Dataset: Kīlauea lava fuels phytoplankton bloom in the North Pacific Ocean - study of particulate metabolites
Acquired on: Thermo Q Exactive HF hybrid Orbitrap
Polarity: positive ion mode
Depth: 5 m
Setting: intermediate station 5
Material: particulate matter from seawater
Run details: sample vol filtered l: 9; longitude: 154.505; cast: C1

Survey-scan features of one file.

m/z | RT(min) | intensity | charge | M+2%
111.092 | 0.52 | 7.0e5 | - | -
136.062 | 0.52 | 4.0e5 | - | -
97.076 | 0.52 | 1.4e5 | - | -
151.098 | 0.52 | 1.3e5 | - | -
152.995 | 0.52 | 5.8e5 | - | -
213.983 | 0.52 | 3.8e5 | - | -
146.961 | 0.52 | 3.6e5 | - | -
109.076 | 0.52 | 3.2e5 | - | -
112.087 | 0.52 | 2.4e5 | - | -
354.033 | 0.52 | 1.6e5 | - | -
110.519 | 0.52 | 1.2e5 | - | -
191.956 | 0.52 | 1.1e5 | - | -
101.071 | 0.52 | 1.0e5 | - | -
184.961 | 0.52 | 9.5e4 | - | -
125.082 | 0.52 | 6.7e4 | - | -
138.103 | 0.52 | 5.9e4 | - | -
127.087 | 0.52 | 4.7e4 | - | -
165.983 | 0.53 | 4.2e5 | - | -
189.959 | 0.53 | 3.6e5 | - | -
111.985 | 0.53 | 3.0e5 | - | -
123.965 | 0.53 | 1.8e5 | - | -
204.967 | 0.53 | 1.4e5 | - | -
166.943 | 0.53 | 1.3e5 | - | -
214.004 | 0.53 | 1.2e5 | - | -
236.939 | 0.53 | 9.4e4 | - | -
167.982 | 0.53 | 7.6e4 | - | -
111.541 | 0.53 | 6.5e4 | - | -
117.028 | 0.53 | 6.0e4 | - | -
120.045 | 0.53 | 5.0e4 | - | -
229.003 | 0.53 | 4.8e4 | - | -
326.038 | 0.53 | 3.6e4 | - | -
227.983 | 0.53 | 2.6e5 | - | -
231.116 | 0.53 | 2.1e5 | - | -
125.961 | 0.53 | 7.8e4 | - | -
207.925 | 0.53 | 5.6e4 | - | -
144.024 | 0.53 | 3.6e4 | - | -
150.014 | 0.54 | 4.8e5 | - | -
178.123 | 0.54 | 1.6e5 | - | -
115.076 | 0.55 | 5.7e5 | - | -
97.029 | 0.55 | 3.3e5 | - | -
174.995 | 0.55 | 8.8e4 | - | -
135.044 | 0.55 | 6.8e4 | - | -
104.071 | 0.55 | 6.5e4 | - | -
98.985 | 0.55 | 6.5e4 | - | -
102.128 | 0.55 | 6.4e4 | - | -
106.042 | 0.55 | 5.9e4 | - | -
122.097 | 0.55 | 4.7e4 | - | -
114.055 | 0.55 | 4.6e4 | - | -
128.071 | 0.55 | 4.4e4 | - | -
220.051 | 0.55 | 4.1e4 | - | -
144.102 | 0.55 | 3.4e4 | - | -
130.086 | 0.55 | 1.7e5 | - | -
133.968 | 0.55 | 1.0e5 | - | -
259.148 | 0.55 | 8.7e4 | - | -
182.136 | 0.55 | 7.2e4 | - | -
222.113 | 0.55 | 5.9e4 | - | -
200.147 | 0.55 | 5.9e4 | - | -
111.056 | 0.55 | 4.3e4 | - | -
213.283 | 0.55 | 4.3e4 | - | -
214.900 | 0.55 | 4.1e4 | - | -
273.127 | 0.55 | 3.3e4 | - | -
114.092 | 0.56 | 3.3e5 | - | -
228.105 | 0.56 | 4.0e4 | - | -
96.003 | 0.56 | 4.4e5 | 1 | -
173.030 | 0.56 | 3.9e5 | - | -
113.060 | 0.56 | 2.7e5 | - | -
100.113 | 0.56 | 2.5e5 | - | -
111.081 | 0.56 | 2.4e5 | - | -
210.058 | 0.56 | 2.2e5 | - | -
99.044 | 0.56 | 1.4e5 | - | -
139.112 | 0.56 | 1.3e5 | - | -
260.954 | 0.56 | 1.2e5 | - | -
125.060 | 0.56 | 1.1e5 | - | -
116.071 | 0.56 | 1.0e5 | - | -
111.044 | 0.56 | 9.5e4 | - | -
198.011 | 0.56 | 9.2e4 | - | -
157.122 | 0.56 | 8.8e4 | - | -
237.938 | 0.56 | 8.7e4 | - | -
153.127 | 0.56 | 7.8e4 | - | -
126.983 | 0.56 | 7.1e4 | - | -
216.054 | 0.56 | 7.0e4 | - | -
177.055 | 0.56 | 7.0e4 | - | -
171.138 | 0.56 | 6.6e4 | - | -
136.076 | 0.56 | 5.9e4 | - | -
107.086 | 0.56 | 5.8e4 | - | -
223.097 | 0.56 | 4.6e4 | - | -
170.096 | 0.56 | 4.3e4 | - | -
140.021 | 0.56 | 4.1e4 | - | -
148.018 | 0.57 | 5.6e5 | - | -
101.060 | 0.57 | 4.5e5 | - | -
94.066 | 0.57 | 4.4e5 | - | -
95.019 | 0.57 | 3.9e5 | - | -
97.065 | 0.57 | 3.9e5 | - | -
102.013 | 0.57 | 3.8e5 | - | -
176.013 | 0.57 | 3.5e5 | - | -
143.107 | 0.57 | 2.9e5 | - | -
127.076 | 0.57 | 2.1e5 | - | -
125.096 | 0.57 | 1.8e5 | - | -
122.037 | 0.57 | 1.0e5 | - | -
139.075 | 0.57 | 9.9e4 | - | -
116.107 | 0.57 | 9.2e4 | - | -
226.053 | 0.57 | 8.5e4 | - | -
153.091 | 0.57 | 8.1e4 | - | -
137.060 | 0.57 | 6.5e4 | - | -
121.101 | 0.57 | 5.6e4 | - | -
155.107 | 0.57 | 5.5e4 | - | -
163.133 | 0.57 | 5.1e4 | - | -
116.079 | 0.57 | 4.6e4 | - | -
185.154 | 0.57 | 3.9e4 | - | -
149.060 | 0.57 | 3.7e4 | - | -
161.014 | 0.58 | 8.2e5 | - | -
265.967 | 0.59 | 8.2e5 | - | -
188.986 | 0.59 | 8.1e5 | - | -
291.485 | 0.59 | 7.8e5 | - | -
195.977 | 0.59 | 6.8e5 | - | -
200.077 | 0.59 | 5.7e5 | - | -
316.943 | 0.59 | 8.7e5 | - | -
299.474 | 0.59 | 8.1e5 | - | -
287.966 | 0.59 | 8.1e5 | - | -
311.285 | 0.59 | 8.0e5 | - | -
104.908 | 0.59 | 7.9e5 | - | -
333.430 | 0.59 | 7.8e5 | - | -
360.441 | 0.59 | 6.2e5 | - | -
299.943 | 0.60 | 8.0e5 | - | -
103.551 | 0.60 | 7.9e5 | - | -
412.896 | 0.60 | 7.9e5 | - | -
279.960 | 0.60 | 8.4e5 | - | -
121.992 | 0.60 | 7.9e5 | - | -
432.937 | 0.60 | 7.9e5 | - | -
128.495 | 0.60 | 7.8e5 | - | -
327.945 | 0.60 | 7.6e5 | - | -
298.950 | 0.60 | 7.5e5 | - | -
326.946 | 0.60 | 7.2e5 | - | -
140.534 | 0.60 | 6.8e5 | - | -
262.966 | 0.61 | 8.6e5 | - | -
276.440 | 0.61 | 8.5e5 | - | -
212.952 | 0.61 | 8.4e5 | - | -
303.451 | 0.61 | 8.3e5 | - | -
319.447 | 0.61 | 8.2e5 | - | -
164.519 | 0.61 | 8.1e5 | - | -
346.918 | 0.61 | 8.0e5 | - | -
231.975 | 0.61 | 7.6e5 | - | -
178.015 | 0.61 | 7.6e5 | - | -
148.492 | 0.61 | 7.2e5 | - | -
284.004 | 0.61 | 7.1e5 | - | -
98.551 | 0.61 | 7.0e5 | - | -
433.933 | 0.61 | 6.7e5 | - | -
381.905 | 0.61 | 6.4e5 | - | -
327.976 | 0.61 | 6.3e5 | - | -
229.946 | 0.61 | 6.2e5 | - | -
432.868 | 0.61 | 8.8e5 | - | -
491.363 | 0.61 | 8.6e5 | - | -
104.050 | 0.61 | 8.5e5 | - | -
433.884 | 0.61 | 7.8e5 | - | -
196.039 | 0.61 | 7.4e5 | - | -
499.352 | 0.61 | 7.3e5 | - | -
438.912 | 0.61 | 7.0e5 | - | -
150.007 | 0.61 | 6.8e5 | - | -
251.471 | 0.61 | 6.7e5 | - | -
382.903 | 0.61 | 6.6e5 | - | -
260.988 | 0.61 | 5.0e5 | - | -
171.509 | 0.62 | 8.6e5 | - | -
135.467 | 0.62 | 8.5e5 | - | -
263.934 | 0.62 | 8.5e5 | - | -
302.953 | 0.62 | 8.0e5 | - | -
212.478 | 0.62 | 7.9e5 | - | -
426.894 | 0.62 | 7.8e5 | - | -
454.380 | 0.62 | 7.7e5 | - | -
145.489 | 0.62 | 7.5e5 | - | -
243.501 | 0.62 | 6.9e5 | - | -
209.446 | 0.62 | 6.6e5 | - | -
227.457 | 0.62 | 5.7e5 | - | -
304.467 | 0.62 | 7.3e5 | - | -
201.963 | 0.63 | 6.5e5 | - | -
424.679 | 0.69 | 8.8e5 | - | -
624.542 | 0.69 | 8.7e5 | - | -
414.693 | 0.69 | 8.3e5 | - | -
306.766 | 0.69 | 8.2e5 | - | -
562.589 | 0.69 | 8.2e5 | - | -
368.718 | 0.69 | 8.2e5 | - | -
698.495 | 0.69 | 8.1e5 | - | -
183.034 | 0.69 | 8.1e5 | - | -
219.891 | 0.69 | 8.0e5 | - | -
540.596 | 0.69 | 7.9e5 | - | -
726.481 | 0.69 | 7.9e5 | - | -
486.632 | 0.69 | 7.7e5 | - | -
778.448 | 0.69 | 7.7e5 | - | -
173.916 | 0.69 | 7.7e5 | - | -
482.638 | 0.69 | 7.6e5 | - | -
602.575 | 0.69 | 7.6e5 | - | -
231.875 | 0.69 | 7.4e5 | - | -
190.848 | 0.69 | 7.3e5 | - | -
522.622 | 0.69 | 7.3e5 | - | -
392.717 | 0.69 | 7.2e5 | - | -
356.735 | 0.69 | 7.2e5 | - | -
718.465 | 0.69 | 7.1e5 | - | -
250.840 | 0.69 | 7.0e5 | - | -
640.537 | 0.69 | 7.0e5 | - | -
192.845 | 0.69 | 6.6e5 | - | -
252.801 | 0.69 | 6.5e5 | - | -
291.830 | 0.69 | 6.4e5 | - | -
796.419 | 0.69 | 6.4e5 | - | -
798.416 | 0.69 | 6.3e5 | - | -
178.865 | 0.69 | 6.2e5 | - | -
600.552 | 0.69 | 6.0e5 | - | -
716.468 | 0.69 | 5.8e5 | - | -
602.548 | 0.69 | 5.8e5 | - | -
658.509 | 0.69 | 5.6e5 | - | -
532.607 | 0.69 | 5.5e5 | - | -
720.490 | 0.69 | 5.5e5 | - | -
393.715 | 0.69 | 5.4e5 | - | -
654.530 | 0.69 | 5.3e5 | - | -
680.501 | 0.69 | 5.3e5 | - | -
720.462 | 0.69 | 5.2e5 | - | -
99.980 | 0.69 | 5.1e5 | - | -
137.998 | 0.69 | 5.0e5 | - | -
678.503 | 0.69 | 4.8e5 | - | -
820.403 | 0.69 | 4.7e5 | - | -
396.736 | 0.69 | 4.6e5 | - | -
876.365 | 0.69 | 4.5e5 | - | -
398.708 | 0.69 | 4.5e5 | - | -
840.400 | 0.69 | 4.5e5 | - | -
112.007 | 0.69 | 4.4e5 | - | -
289.833 | 0.69 | 4.3e5 | - | -
389.721 | 0.69 | 4.0e5 | - | -
145.001 | 0.69 | 3.8e5 | - | -
279.847 | 0.69 | 3.7e5 | - | -
400.705 | 0.69 | 3.6e5 | - | -
653.531 | 0.69 | 3.3e5 | - | -
186.028 | 0.69 | 2.9e5 | - | -
566.583 | 0.69 | 8.6e5 | - | -
712.518 | 0.69 | 8.5e5 | - | -
786.436 | 0.69 | 8.5e5 | - | -
612.560 | 0.69 | 8.0e5 | - | -
233.872 | 0.69 | 7.1e5 | - | -
320.770 | 0.69 | 6.3e5 | - | -
590.566 | 0.69 | 6.3e5 | - | -
300.770 | 0.69 | 6.2e5 | - | -
112.896 | 0.69 | 6.0e5 | - | -
334.747 | 0.69 | 6.0e5 | - | -
482.681 | 0.69 | 5.9e5 | - | -
828.435 | 0.69 | 5.8e5 | - | -
648.524 | 0.69 | 5.6e5 | - | -
800.413 | 0.69 | 5.5e5 | - | -
670.519 | 0.69 | 5.4e5 | - | -
830.432 | 0.69 | 5.4e5 | - | -
826.438 | 0.69 | 5.4e5 | - | -
119.988 | 0.69 | 5.2e5 | - | -
554.602 | 0.69 | 5.2e5 | - | -
656.557 | 0.69 | 5.1e5 | - | -
474.648 | 0.69 | 5.0e5 | - | -
598.598 | 0.69 | 5.0e5 | - | -
238.820 | 0.69 | 4.9e5 | - | -
620.547 | 0.69 | 4.9e5 | - | -
202.856 | 0.69 | 4.8e5 | - | -
98.920 | 0.69 | 4.8e5 | - | -
590.610 | 0.69 | 4.7e5 | - | -
398.733 | 0.69 | 4.7e5 | - | -
175.913 | 0.69 | 4.6e5 | - | -
502.633 | 0.69 | 4.5e5 | - | -
185.023 | 0.69 | 4.4e5 | - | -
154.880 | 0.69 | 3.9e5 | - | -
366.717 | 0.69 | 3.9e5 | - | -
276.789 | 0.69 | 3.7e5 | - | -
222.604 | 0.69 | 3.5e5 | - | -
210.856 | 0.69 | 3.2e5 | - | -
156.984 | 0.69 | 3.2e5 | - | -
396.755 | 0.69 | 3.0e5 | - | -
710.521 | 0.70 | 8.7e5 | - | -
474.692 | 0.70 | 8.6e5 | - | -
672.560 | 0.70 | 8.4e5 | - | -
732.515 | 0.70 | 8.3e5 | - | -
183.945 | 0.70 | 7.7e5 | - | -
734.512 | 0.70 | 7.5e5 | - | -
792.471 | 0.70 | 7.2e5 | - | -
650.565 | 0.70 | 7.1e5 | - | -
562.634 | 0.70 | 6.8e5 | - | -
241.999 | 0.70 | 6.8e5 | - | -
376.750 | 0.70 | 6.8e5 | - | -
790.474 | 0.70 | 6.7e5 | - | -
516.656 | 0.70 | 6.3e5 | - | -
552.621 | 0.70 | 6.0e5 | - | -
306.808 | 0.70 | 5.9e5 | - | -
714.515 | 0.70 | 5.6e5 | - | -
612.604 | 0.70 | 5.2e5 | - | -
620.592 | 0.70 | 5.2e5 | - | -
730.518 | 0.70 | 5.2e5 | - | -
532.651 | 0.70 | 5.1e5 | - | -
736.509 | 0.70 | 5.0e5 | - | -
494.662 | 0.70 | 4.7e5 | - | -
436.704 | 0.70 | 4.7e5 | - | -
708.524 | 0.70 | 4.6e5 | - | -
446.716 | 0.70 | 4.5e5 | - | -
260.833 | 0.70 | 4.4e5 | - | -
283.884 | 0.70 | 4.3e5 | - | -
610.579 | 0.70 | 4.3e5 | - | -
338.778 | 0.70 | 4.3e5 | - | -
227.923 | 0.70 | 4.2e5 | - | -
169.964 | 0.70 | 4.1e5 | - | -
185.978 | 0.70 | 3.7e5 | - | -
202.910 | 0.70 | 3.0e5 | - | -
400.738 | 0.70 | 8.8e5 | - | -
338.785 | 0.70 | 8.8e5 | - | -
282.823 | 0.70 | 8.8e5 | - | -
602.636 | 0.70 | 8.4e5 | - | -
200.877 | 0.70 | 8.2e5 | - | -
456.699 | 0.70 | 8.1e5 | - | -
328.802 | 0.70 | 8.1e5 | - | -
396.744 | 0.70 | 8.0e5 | - | -
682.589 | 0.70 | 7.7e5 | - | -
454.748 | 0.70 | 7.3e5 | - | -
662.591 | 0.70 | 7.3e5 | - | -
686.582 | 0.70 | 7.2e5 | - | -
458.696 | 0.70 | 7.0e5 | - | -
318.792 | 0.70 | 6.7e5 | - | -
802.499 | 0.70 | 5.8e5 | - | -
504.675 | 0.70 | 5.6e5 | - | -
342.779 | 0.70 | 5.6e5 | - | -
225.926 | 0.70 | 5.3e5 | - | -
202.874 | 0.70 | 5.2e5 | - | -
664.588 | 0.70 | 5.0e5 | - | -
660.594 | 0.70 | 4.9e5 | - | -
446.734 | 0.70 | 4.7e5 | - | -
454.703 | 0.70 | 4.6e5 | - | -
740.547 | 0.70 | 4.6e5 | - | -
720.550 | 0.70 | 4.5e5 | - | -
800.503 | 0.70 | 4.4e5 | - | -
678.551 | 0.70 | 4.4e5 | - | -
320.789 | 0.70 | 4.2e5 | - | -
285.881 | 0.70 | 4.1e5 | - | -
348.807 | 0.70 | 4.1e5 | - | -
572.617 | 0.70 | 3.5e5 | - | -
520.739 | 0.71 | 8.6e5 | - | -
628.624 | 0.71 | 8.6e5 | - | -
512.707 | 0.71 | 8.4e5 | - | -
570.666 | 0.71 | 8.4e5 | - | -
268.864 | 0.71 | 8.0e5 | - | -
436.791 | 0.71 | 8.0e5 | - | -
578.697 | 0.71 | 7.8e5 | - | -
326.823 | 0.71 | 7.5e5 | - | -
408.769 | 0.71 | 7.5e5 | - | -
328.820 | 0.71 | 7.5e5 | - | -
636.656 | 0.71 | 7.5e5 | - | -
634.659 | 0.71 | 7.3e5 | - | -
554.706 | 0.71 | 7.3e5 | - | -
742.544 | 0.71 | 7.1e5 | - | -
548.671 | 0.71 | 6.8e5 | - | -
498.744 | 0.71 | 6.7e5 | - | -
484.721 | 0.71 | 6.7e5 | - | -
614.661 | 0.71 | 6.7e5 | - | -
612.664 | 0.71 | 6.6e5 | - | -
694.615 | 0.71 | 6.5e5 | - | -
277.098 | 0.71 | 6.4e5 | - | -
494.750 | 0.71 | 6.3e5 | - | -
606.630 | 0.71 | 6.1e5 | - | -
404.821 | 0.71 | 6.1e5 | - | -
462.780 | 0.71 | 6.1e5 | - | -
211.105 | 0.71 | 6.0e5 | - | -
444.737 | 0.71 | 5.7e5 | - | -
377.146 | 0.71 | 5.7e5 | - | -
270.861 | 0.71 | 5.1e5 | - | -
542.680 | 0.71 | 5.0e5 | - | -
210.906 | 0.71 | 4.8e5 | - | -
348.825 | 0.71 | 4.8e5 | - | -
448.817 | 0.71 | 4.2e5 | - | -
722.547 | 0.71 | 3.6e5 | - | -
330.903 | 0.71 | 6.9e5 | - | -
290.866 | 0.71 | 6.5e5 | - | -
284.910 | 0.71 | 5.9e5 | - | -
272.944 | 0.71 | 5.4e5 | - | -
220.934 | 0.71 | 5.2e5 | - | -
129.066 | 0.71 | 4.5e5 | - | -
111.010 | 0.71 | 4.4e5 | - | -
107.967 | 0.71 | 4.1e5 | - | -
313.050 | 0.71 | 3.7e5 | - | -
153.039 | 0.71 | 3.6e5 | - | -
136.047 | 0.72 | 6.6e5 | - | -
229.155 | 0.72 | 4.2e5 | - | -
154.059 | 0.72 | 4.2e5 | - | -
350.822 | 0.72 | 3.9e5 | - | -
160.097 | 0.72 | 8.8e5 | - | -
123.115 | 0.72 | 7.4e5 | - | -
291.068 | 0.72 | 6.1e5 | - | -
406.765 | 0.72 | 4.7e5 | - | -
252.144 | 0.72 | 4.6e5 | - | -
408.781 | 0.72 | 3.9e5 | - | -
129.023 | 0.72 | 3.9e5 | - | -
148.060 | 0.72 | 3.1e5 | - | -
152.141 | 0.73 | 8.0e5 | - | -
231.971 | 0.73 | 4.1e5 | - | -
176.092 | 0.73 | 4.1e5 | - | -
406.784 | 0.73 | 4.0e5 | - | -
271.919 | 0.73 | 3.7e5 | - | -
170.068 | 0.73 | 3.6e5 | - | -
778.449 | 0.73 | 2.6e5 | - | -
600.552 | 0.73 | 2.5e5 | - | -
722.487 | 0.73 | 2.5e5 | - | -
189.123 | 0.73 | 5.4e5 | - | -
112.051 | 0.73 | 4.0e5 | - | -
414.693 | 0.73 | 3.8e5 | - | -
